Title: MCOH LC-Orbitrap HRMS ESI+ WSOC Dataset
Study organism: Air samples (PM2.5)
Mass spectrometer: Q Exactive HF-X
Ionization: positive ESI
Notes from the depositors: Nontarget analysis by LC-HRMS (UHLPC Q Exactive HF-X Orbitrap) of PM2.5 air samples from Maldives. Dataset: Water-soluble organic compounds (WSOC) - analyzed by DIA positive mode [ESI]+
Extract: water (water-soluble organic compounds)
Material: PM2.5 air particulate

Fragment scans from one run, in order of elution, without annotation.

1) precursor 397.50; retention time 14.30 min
55.054:5 59.061:100 67.054:6 69.070:3 79.059:7 81.077:6 91.059:14 93.074:4 95.053:3 95.090:4 101.062:4 105.071:5 113.060:3 119.049:13

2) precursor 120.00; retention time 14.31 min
50.015:28 51.023:30 53.002:18 53.039:30 55.054:58 58.029:19 58.065:76 59.049:67 59.073:62 60.045:58 65.039:62 67.054:60 69.070:28 79.059:60 81.077:42 91.059:100 93.074:26 95.053:31 100.079:40 105.046:20 105.071:39 118.086:45

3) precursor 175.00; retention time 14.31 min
55.054:69 57.070:38 63.023:34 65.039:100 67.054:39 79.059:44 81.077:54 91.059:85 93.074:55 95.053:45 95.090:52 105.071:63 107.087:67 111.044:96 115.054:50 119.049:82 119.085:63 121.028:42 125.060:36 133.101:36 149.023:98 158.096:91

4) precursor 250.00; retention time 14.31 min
53.039:31 55.054:38 59.061:33 65.039:45 67.054:36 79.059:47 81.077:46 91.059:100 93.074:33 95.053:37 95.090:49 105.071:42 107.087:39 109.101:34 115.054:43 119.085:44 121.101:43 128.062:30 133.101:32 149.023:30 159.117:34 232.169:43

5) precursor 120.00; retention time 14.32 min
50.015:25 51.023:26 53.039:30 55.055:55 58.029:18 58.065:80 59.049:72 59.073:63 60.045:57 65.039:54 67.054:56 69.070:29 79.059:59 81.077:38 91.059:100 93.074:20 95.053:29 98.988:18 100.079:34 105.046:22 105.071:38 118.086:48

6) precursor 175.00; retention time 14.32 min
51.023:34 55.054:72 65.039:100 67.054:42 69.070:40 79.059:48 81.077:59 83.093:37 91.059:95 93.074:58 95.053:46 95.090:54 105.071:65 107.087:63 111.044:79 115.054:52 119.049:77 119.085:63 138.993:43 145.101:34 149.023:76 158.096:85

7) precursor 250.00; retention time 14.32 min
53.039:32 55.054:41 59.061:36 65.039:48 67.054:38 79.059:49 81.077:44 85.071:32 91.059:100 93.074:36 95.053:41 95.090:52 105.071:39 107.087:39 109.101:37 115.054:43 119.085:46 121.101:48 128.062:30 133.101:31 159.117:32 232.169:38

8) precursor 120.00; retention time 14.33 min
50.015:22 51.023:24 53.039:28 55.055:53 58.065:73 59.049:77 59.073:62 60.045:61 62.929:18 65.039:56 67.054:57 69.070:28 79.059:57 81.077:41 91.059:100 93.074:26 95.053:33 98.987:20 100.079:31 105.046:22 105.071:43 118.086:51

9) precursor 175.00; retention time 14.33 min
55.055:68 65.039:100 67.054:39 69.070:40 79.059:46 81.077:59 83.093:39 91.059:89 93.074:57 95.053:46 95.090:53 105.071:65 107.087:63 111.044:61 115.054:52 119.049:94 119.086:56 121.101:35 133.101:35 138.993:40 149.023:83 158.096:83

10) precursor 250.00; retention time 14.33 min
53.039:34 55.055:39 59.061:39 65.039:48 67.054:37 79.059:51 81.077:51 85.072:32 91.059:100 93.074:37 95.053:39 95.090:51 105.071:37 107.087:41 109.101:36 115.054:43 119.086:43 121.101:44 128.062:30 133.101:32 159.117:30 232.169:35

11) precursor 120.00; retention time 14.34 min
50.015:24 51.023:26 53.002:19 53.039:26 55.055:54 58.065:76 59.049:71 59.073:62 60.045:57 62.929:20 65.039:55 67.054:52 69.070:27 79.059:53 81.077:41 91.059:100 93.074:22 95.053:33 100.079:37 105.046:22 105.071:42 118.086:47

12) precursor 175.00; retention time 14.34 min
55.055:71 62.929:38 65.039:99 67.054:42 69.070:41 79.059:47 81.077:63 83.093:39 91.059:100 93.074:62 95.053:52 95.090:52 105.071:71 107.087:63 111.044:54 115.054:56 119.049:95 119.085:62 121.101:40 133.101:37 149.023:72 158.096:82

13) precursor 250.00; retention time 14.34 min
53.039:36 55.055:44 59.061:39 65.039:49 67.054:42 69.070:32 79.059:50 81.077:54 83.020:33 91.059:100 93.074:37 95.053:42 95.090:54 105.071:41 107.087:43 109.101:41 115.054:44 119.086:42 121.101:48 128.062:32 159.117:32 232.169:32

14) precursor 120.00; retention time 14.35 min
50.015:23 51.023:26 53.039:30 55.054:55 58.065:73 59.049:71 59.073:57 60.045:61 62.929:19 65.039:51 67.054:55 69.070:30 79.059:57 81.077:39 91.059:100 93.074:27 95.053:28 98.988:17 100.079:41 105.046:22 105.071:49 118.086:49

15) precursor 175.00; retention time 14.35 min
55.054:64 65.039:100 67.054:42 69.070:42 79.059:49 81.077:62 83.093:41 91.059:100 93.074:64 95.053:48 95.090:55 105.071:72 107.087:67 111.044:43 115.054:58 119.049:96 119.085:60 121.101:39 133.101:35 138.993:35 149.023:66 158.096:75

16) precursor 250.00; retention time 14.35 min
53.039:33 55.055:43 59.061:36 65.039:49 67.054:39 77.041:33 79.059:50 81.077:50 83.020:55 91.059:100 93.074:37 95.053:36 95.090:56 105.071:38 107.087:41 109.101:36 115.054:42 119.085:37 121.101:43 123.080:33 128.062:31 149.096:44

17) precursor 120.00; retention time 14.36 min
50.015:24 51.023:23 53.039:26 55.055:55 58.065:86 59.049:70 59.073:70 60.045:59 62.929:22 65.039:53 67.054:58 69.070:28 79.059:59 81.077:39 91.059:100 93.074:30 95.053:28 98.987:20 100.079:30 105.046:20 105.071:50 118.086:51

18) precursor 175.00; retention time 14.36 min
55.054:68 62.929:53 65.039:100 67.054:43 69.070:45 79.059:56 81.077:70 83.093:45 91.059:98 93.074:68 95.053:48 95.090:54 105.071:75 107.087:66 115.054:53 119.049:95 119.085:58 121.101:38 138.993:60 149.023:56 149.096:39 158.096:64

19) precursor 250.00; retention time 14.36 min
53.039:35 55.055:48 59.061:39 65.039:47 67.054:39 79.059:52 81.077:54 83.020:76 91.059:100 93.074:38 95.053:40 95.090:58 105.071:41 107.087:45 109.101:38 115.054:46 119.085:39 121.101:42 123.080:37 125.096:35 141.055:34 149.096:70

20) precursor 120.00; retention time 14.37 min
50.015:20 51.023:23 53.039:28 55.055:53 58.065:83 59.049:81 59.073:61 60.045:67 62.929:18 65.039:49 67.054:52 69.070:29 79.059:62 81.077:40 91.059:100 93.074:37 95.053:32 98.987:19 100.079:39 105.046:21 105.071:55 118.086:52

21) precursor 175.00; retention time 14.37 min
55.054:61 62.929:39 65.039:92 67.054:40 69.070:41 79.059:53 81.077:59 83.093:41 91.059:100 93.074:67 95.053:47 95.090:50 105.071:77 107.087:57 115.054:50 119.049:94 119.085:52 121.101:41 138.993:47 149.023:54 149.096:48 158.096:58

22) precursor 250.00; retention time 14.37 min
53.039:36 55.055:46 59.061:36 65.039:49 67.054:40 79.059:49 81.077:48 83.020:78 91.059:100 93.074:36 95.053:47 95.090:60 99.084:36 105.071:37 107.087:44 115.054:46 121.101:40 123.080:37 125.096:38 141.055:36 149.096:86 153.127:36

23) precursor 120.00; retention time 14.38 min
50.015:24 51.023:28 53.039:30 55.055:51 58.065:85 59.049:60 59.073:64 60.045:56 62.929:24 65.039:53 67.054:56 69.070:27 79.059:60 81.077:39 91.059:100 93.074:33 95.053:28 98.987:20 100.079:33 105.046:22 105.071:51 118.086:53

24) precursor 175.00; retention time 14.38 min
51.023:37 55.055:54 62.929:48 65.039:86 67.054:40 69.070:39 79.059:53 81.077:54 91.059:100 93.074:65 95.053:47 95.090:45 105.071:70 107.087:53 115.054:52 119.049:83 119.086:52 121.101:36 138.993:40 149.023:48 149.096:47 158.096:49

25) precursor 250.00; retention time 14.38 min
55.055:44 59.061:40 65.039:46 67.054:40 77.041:34 79.059:49 81.077:52 83.020:65 91.059:97 93.074:36 95.053:42 95.090:61 99.084:37 105.071:37 107.087:51 109.101:39 115.054:45 119.085:36 121.101:44 123.080:34 125.096:40 149.096:100

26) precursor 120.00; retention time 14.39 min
50.015:22 51.023:25 53.039:30 55.055:56 58.065:87 59.049:80 59.073:68 60.045:71 62.929:22 65.039:56 67.054:56 69.070:27 79.059:63 81.077:43 91.059:100 93.074:39 95.053:31 98.988:21 100.079:34 105.046:21 105.071:54 118.086:53

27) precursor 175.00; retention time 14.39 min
55.055:61 65.039:86 67.054:42 69.070:42 79.059:54 81.077:61 83.093:45 91.059:100 93.074:67 95.053:45 95.090:52 105.071:78 107.087:60 115.054:45 119.049:88 119.085:55 121.101:43 133.101:38 138.993:64 149.023:48 149.096:47 158.096:49

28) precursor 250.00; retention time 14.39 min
53.039:38 55.055:51 59.061:45 65.039:53 67.054:48 69.070:36 79.059:53 81.077:54 83.020:56 85.072:36 91.059:98 93.074:39 95.053:43 95.090:60 99.084:35 105.071:42 107.087:49 109.101:41 115.054:42 119.086:42 121.101:47 149.096:100

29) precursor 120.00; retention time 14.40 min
50.015:26 51.023:30 53.039:30 55.055:59 58.065:92 59.049:72 59.073:75 60.045:68 62.929:26 65.039:52 67.054:57 69.070:30 79.059:61 81.077:45 91.059:100 93.074:37 95.053:30 98.987:21 100.079:38 105.046:24 105.071:53 118.086:53

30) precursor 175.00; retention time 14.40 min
55.054:53 62.929:43 65.039:83 67.054:38 69.070:41 79.059:51 81.077:62 83.093:39 91.059:100 93.074:61 95.053:46 95.090:50 105.071:75 107.087:58 115.054:46 119.049:89 119.085:53 121.101:36 138.993:64 149.023:48 149.096:42 158.096:41
